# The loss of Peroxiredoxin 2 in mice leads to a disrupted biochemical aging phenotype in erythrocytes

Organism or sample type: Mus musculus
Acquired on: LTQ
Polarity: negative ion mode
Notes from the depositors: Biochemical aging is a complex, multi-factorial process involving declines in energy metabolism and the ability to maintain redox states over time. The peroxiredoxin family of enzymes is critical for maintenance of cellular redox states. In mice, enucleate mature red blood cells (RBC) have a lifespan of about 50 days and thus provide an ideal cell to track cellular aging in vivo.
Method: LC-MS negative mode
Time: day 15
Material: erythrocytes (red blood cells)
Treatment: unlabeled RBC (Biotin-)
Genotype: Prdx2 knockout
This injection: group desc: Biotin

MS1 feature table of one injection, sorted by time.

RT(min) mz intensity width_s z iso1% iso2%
4.76 427.8 1.0e3 4 - - -
4.76 288.2 9.8e2 7 - - -
4.76 592.0 2.4e3 7 - - -
4.76 502.4 2.2e3 7 - - -
4.76 593.0 1.5e3 4 - - -
4.76 381.1 1.1e3 2 - - -
4.76 461.5 1.1e3 3 - - -
4.76 394.4 1.0e3 2 - - -
4.77 266.4 4.5e3 3 - - -
4.77 265.2 2.7e3 3 - - -
4.77 260.9 2.3e3 3 1 21 -
4.77 476.6 1.5e3 15 - - -
4.77 386.6 1.3e3 4 - - -
4.77 501.7 1.2e3 4 - - -
4.78 251.8 2.6e3 3 - - -
4.78 387.6 1.9e3 10 - - -
4.78 429.6 1.7e3 5 - - -
4.78 395.6 1.4e3 8 - - -
4.78 404.6 1.1e3 6 - - -
4.78 586.2 1.0e3 4 - - -
4.78 475.1 9.7e2 3 - - -
4.79 418.4 4.4e3 13 - - -
4.79 310.3 2.4e3 4 - - -
4.79 517.9 1.7e3 5 - - -
4.79 478.7 1.6e3 8 - - -
4.79 490.3 1.5e3 4 - - -
4.79 560.2 1.5e3 3 - - -
4.79 606.6 1.4e3 8 - - -
4.79 628.7 1.4e3 6 - - -
4.79 484.7 1.2e3 5 - - -
4.79 410.7 1.1e3 5 - - -
4.79 469.1 1.1e3 7 - - -
4.79 252.3 1.5e3 4 - - -
4.79 606.0 1.1e3 7 - - -
4.80 356.7 5.3e3 12 1 16 -
4.80 524.2 3.2e3 5 - - -
4.80 392.5 3.0e3 5 - - -
4.80 440.0 2.6e3 4 - - -
4.80 370.9 1.7e3 7 - - -
4.80 408.7 1.5e3 5 - - -
4.80 456.6 1.4e3 6 - - -
4.80 580.3 1.4e3 3 - - -
4.80 616.6 1.3e3 2 - - -
4.80 667.6 1.1e3 4 - - -
4.80 586.6 1.0e3 3 - - -
4.80 498.2 9.6e2 8 - - -
4.81 452.6 1.3e3 4 - - -
4.81 399.5 1.2e3 10 - - -
4.81 346.9 1.1e3 6 - - -
4.81 622.3 1.1e3 2 - - -
4.81 487.9 1.1e3 2 - - -
4.81 735.3 1.1e3 3 - - -
4.81 423.1 1.1e3 5 - - -
4.81 343.2 1.1e3 9 - - -
4.81 390.0 1.1e3 4 - - -
4.81 666.5 1.0e3 6 - - -
4.82 216.2 1.5e3 6 - - -
4.82 859.0 1.2e3 3 - - -
4.82 389.1 1.0e3 3 - - -
4.82 594.1 9.7e2 5 - - -
4.83 379.9 6.2e3 2 - - -
4.83 441.5 3.7e3 2 - - -
4.83 382.0 3.7e3 2 - - -
4.83 372.8 2.3e3 10 - - -
4.83 442.7 1.9e3 3 - - -
4.83 415.6 1.9e3 5 - - -
4.83 443.6 1.6e3 4 - - -
4.83 342.3 1.3e3 7 - - -
4.83 491.8 9.8e2 9 - - -
4.83 298.4 3.3e3 3 - - -
4.83 370.2 1.6e3 4 - - -
4.83 428.7 1.2e3 7 - - -
4.83 404.0 1.0e3 5 - - -
4.84 273.0 2.5e3 5 - - -
4.84 308.7 2.0e3 12 - - -
4.84 394.3 1.3e3 2 - - -
4.84 477.6 1.2e3 10 - - -
4.84 296.2 1.2e3 9 - - -
4.84 539.8 1.2e3 2 - - -
4.84 406.9 1.2e3 4 - - -
4.85 268.6 3.2e3 7 - - -
4.85 252.8 2.9e3 1 - - -
4.85 302.8 1.2e3 2 - - -
4.85 465.2 1.2e3 5 - - -
4.85 817.9 1.2e3 4 - - -
4.85 373.4 1.1e3 4 - - -
4.86 312.5 8.2e3 9 - - -
4.86 266.4 6.2e3 2 - - -
4.86 286.6 3.0e3 19 1 32 -
4.86 265.5 2.4e3 3 - - -
4.86 370.5 1.8e3 9 - - -
4.86 476.8 1.5e3 6 - - -
4.86 501.9 1.5e3 12 - - -
4.86 670.7 1.3e3 5 - - -
4.86 500.3 1.3e3 7 - - -
4.86 519.4 1.2e3 3 - - -
4.86 546.3 1.0e3 7 - - -
4.86 470.8 9.6e2 8 - - -
4.86 323.3 9.6e2 6 - - -
4.86 238.2 4.9e3 2 - - -
